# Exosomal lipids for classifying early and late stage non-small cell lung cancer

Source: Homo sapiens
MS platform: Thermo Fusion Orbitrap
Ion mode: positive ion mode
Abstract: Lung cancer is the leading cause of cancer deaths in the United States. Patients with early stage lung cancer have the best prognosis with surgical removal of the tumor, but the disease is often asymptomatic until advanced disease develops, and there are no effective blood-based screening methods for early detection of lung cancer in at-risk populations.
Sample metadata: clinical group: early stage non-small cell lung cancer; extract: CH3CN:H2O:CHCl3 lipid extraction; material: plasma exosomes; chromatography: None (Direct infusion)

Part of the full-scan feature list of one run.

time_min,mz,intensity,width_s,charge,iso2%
5.57,503.325,1.0e6,54,1,-
5.57,462.431,1.0e6,97,-,-
5.57,1058.919,9.8e5,97,1,-
5.57,766.531,7.6e5,22,-,-
5.57,414.321,6.0e5,22,-,-
5.57,444.405,5.2e5,75,-,-
5.57,810.557,5.2e5,16,-,-
5.57,666.391,4.9e5,81,-,-
5.57,699.406,4.5e5,156,-,-
5.57,588.323,4.4e5,215,-,-
5.57,793.609,4.4e5,172,-,-
5.57,300.326,4.3e5,91,-,-
5.57,419.316,4.3e5,161,-,-
5.57,377.233,4.1e5,81,-,-
5.57,690.391,3.9e5,81,-,-
5.57,502.286,3.7e5,38,-,-
5.57,386.326,3.7e5,290,-,-
5.57,876.589,3.6e5,38,-,-
5.57,502.249,3.6e5,91,-,-
5.57,477.398,3.6e5,285,-,-
5.57,220.146,3.5e5,38,-,-
5.57,343.173,3.5e5,32,-,-
5.57,932.725,3.4e5,130,-,-
5.57,583.377,3.4e5,43,-,-
5.57,274.274,3.3e5,54,-,-
5.57,598.343,3.3e5,247,-,-
5.57,504.381,3.3e5,113,-,-
5.57,387.199,3.2e5,38,-,-
5.57,442.389,3.0e5,48,-,-
5.57,561.451,2.9e5,285,-,-
5.57,562.271,2.9e5,258,-,-
5.57,521.424,2.8e5,38,-,-
5.57,333.207,2.8e5,32,-,-
5.66,490.462,3.5e5,48,-,-
5.66,290.294,3.5e5,38,-,-
5.66,488.301,3.5e5,145,-,-
5.66,499.275,3.1e5,140,-,-
5.66,358.207,3.1e5,43,-,-
5.66,301.126,3.0e5,102,-,-
5.66,542.465,2.8e5,59,-,-
5.66,996.600,2.7e5,76,-,-
5.66,248.164,2.4e5,59,-,-
5.75,548.512,3.4e5,81,-,-
5.75,426.233,2.8e5,54,-,-
5.75,359.204,2.4e5,38,-,-
5.84,385.274,4.5e5,188,-,-
5.84,1123.958,3.9e5,199,-,-
5.93,434.384,3.0e5,220,-,-
6.02,544.363,4.1e5,134,-,-
6.02,952.743,3.2e5,161,-,-
6.02,430.353,2.8e5,59,-,-
6.02,652.499,2.7e5,118,-,-
6.11,551.514,1.0e6,27,-,-
6.11,315.309,3.8e5,54,-,-
6.11,1083.929,3.3e5,204,-,-
6.11,516.332,3.2e5,43,-,-
6.11,632.349,3.1e5,108,-,-
6.11,445.120,3.0e5,27,-,-
6.11,650.572,3.0e5,48,-,-
6.11,541.430,2.6e5,38,-,-
6.11,298.186,2.4e5,43,-,-
6.20,288.290,6.7e7,113,-,-
6.20,442.265,3.8e5,86,-,-
6.20,332.207,3.1e5,113,-,-
6.20,546.460,2.8e5,108,-,-
6.20,667.622,2.8e5,59,-,-
6.20,299.162,2.5e5,38,-,-
6.29,217.122,3.2e5,65,-,-
6.38,456.244,3.0e5,86,-,-
6.47,220.146,3.1e5,140,-,-
6.47,579.518,2.6e5,43,-,-
6.47,334.178,2.5e5,43,-,-
6.56,300.253,3.2e5,172,-,-
6.56,355.070,3.1e5,177,-,-
6.56,205.122,2.9e5,97,-,-
6.56,360.324,2.9e5,65,-,-
6.56,240.152,2.9e5,48,-,-
6.56,215.128,2.9e5,129,-,-
6.56,786.601,2.6e5,124,-,-
6.56,851.789,2.4e5,54,-,-
6.56,343.321,2.4e5,59,-,-
6.65,598.444,4.4e5,237,-,-
6.74,433.372,2.9e5,70,-,-
6.83,816.744,2.8e5,81,-,-
6.83,279.093,2.7e5,75,-,-
6.83,650.572,2.6e5,22,-,-
6.83,702.427,2.6e5,65,-,-
6.83,502.410,2.4e5,22,-,-
6.91,1111.967,3.0e5,81,-,-
6.91,278.185,2.9e5,129,-,-
7.09,358.207,2.9e5,91,-,-
7.18,548.510,5.5e5,91,-,-
7.18,590.526,2.6e5,59,-,-
7.18,1084.932,2.3e5,75,-,-
7.18,284.258,2.3e5,32,-,-
7.18,766.671,2.2e5,43,-,-
7.27,548.504,1.3e8,54,-,-
7.27,551.514,1.1e6,97,-,-
7.27,290.296,1.1e6,113,-,-
7.27,173.449,1.0e6,32,-,-
7.27,1058.919,5.7e5,43,-,-
7.27,979.771,4.0e5,172,-,-
7.27,668.634,2.3e5,48,-,-
7.36,430.353,2.7e5,48,-,-
7.45,606.297,3.1e5,113,-,-
7.45,502.249,2.6e5,38,-,-
7.63,442.228,2.8e5,145,-,-
7.63,315.309,2.8e5,75,-,-
7.72,217.122,2.6e5,43,-,-
8.17,445.120,3.2e5,32,-,-
8.17,908.717,2.6e5,48,-,-
8.26,632.349,2.7e5,70,-,-
8.35,667.622,3.1e5,188,-,-
8.44,503.325,9.9e5,65,-,-
8.44,630.406,4.2e5,91,-,-
8.44,416.249,4.1e5,220,-,-
8.44,634.541,3.2e5,124,-,-
8.44,966.731,3.1e5,43,-,-
8.44,1074.914,3.0e5,108,-,-
8.44,240.152,3.0e5,43,-,-
8.44,502.410,2.9e5,81,-,-
8.44,544.363,2.8e5,43,-,-
8.44,668.634,2.7e5,43,-,-
8.44,864.626,2.6e5,27,-,-
8.44,978.658,2.5e5,65,-,-
8.44,786.601,2.5e5,81,-,-
8.53,548.504,1.4e8,118,-,-
8.53,290.296,8.5e5,48,-,-
8.53,1058.917,6.0e5,48,-,-
8.53,740.464,3.5e5,48,-,-
8.53,904.796,3.3e5,145,-,-
8.53,634.453,3.0e5,27,-,-
8.53,498.415,3.0e5,172,-,-
8.53,572.437,2.9e5,70,-,-
8.53,758.738,2.7e5,75,-,-
8.53,360.311,2.5e5,91,-,-
8.53,516.332,2.5e5,75,-,-
8.53,1111.967,2.5e5,91,-,-
8.62,167.070,5.1e5,81,-,-
8.62,699.406,3.1e5,91,-,-
8.62,916.796,3.0e5,140,-,-
8.62,474.255,2.7e5,113,-,-
8.62,830.759,2.6e5,43,-,-
8.62,278.185,2.5e5,32,-,-
8.62,676.411,2.3e5,32,-,-
8.80,217.122,2.7e5,108,-,-
8.89,606.297,3.1e5,97,-,-
8.89,300.326,3.0e5,183,-,-
8.89,1078.885,2.6e5,129,-,-
8.89,554.317,2.4e5,75,-,-
8.98,548.510,4.3e5,32,-,-
8.98,521.424,2.5e5,48,-,-
9.07,288.290,6.4e7,54,-,-
9.07,966.731,2.1e5,32,-,-
9.15,274.274,3.3e5,32,-,-
9.15,793.609,3.1e5,54,-,-
9.15,546.460,3.1e5,91,-,-
9.15,343.173,2.6e5,48,-,-
9.15,279.093,2.4e5,48,-,-
9.15,674.432,2.2e5,43,-,-
9.33,163.112,6.9e5,59,-,-
9.33,360.324,2.6e5,38,-,-
9.42,706.458,2.6e5,32,-,-
9.51,226.951,3.4e5,140,-,-
9.60,433.372,2.9e5,48,-,-
9.60,498.415,2.5e5,27,-,-
9.69,343.321,2.9e5,59,-,-
9.78,290.296,9.0e5,48,-,-
9.78,634.452,2.9e5,48,-,-
9.78,702.427,2.8e5,108,-,-
9.78,668.634,2.7e5,38,-,-
9.87,288.290,6.7e7,43,-,-
9.87,372.223,3.3e5,43,-,-
9.87,330.212,3.1e5,151,-,-
9.87,474.234,2.8e5,27,-,-
9.87,416.257,2.5e5,54,-,-
9.87,502.410,2.5e5,54,-,-
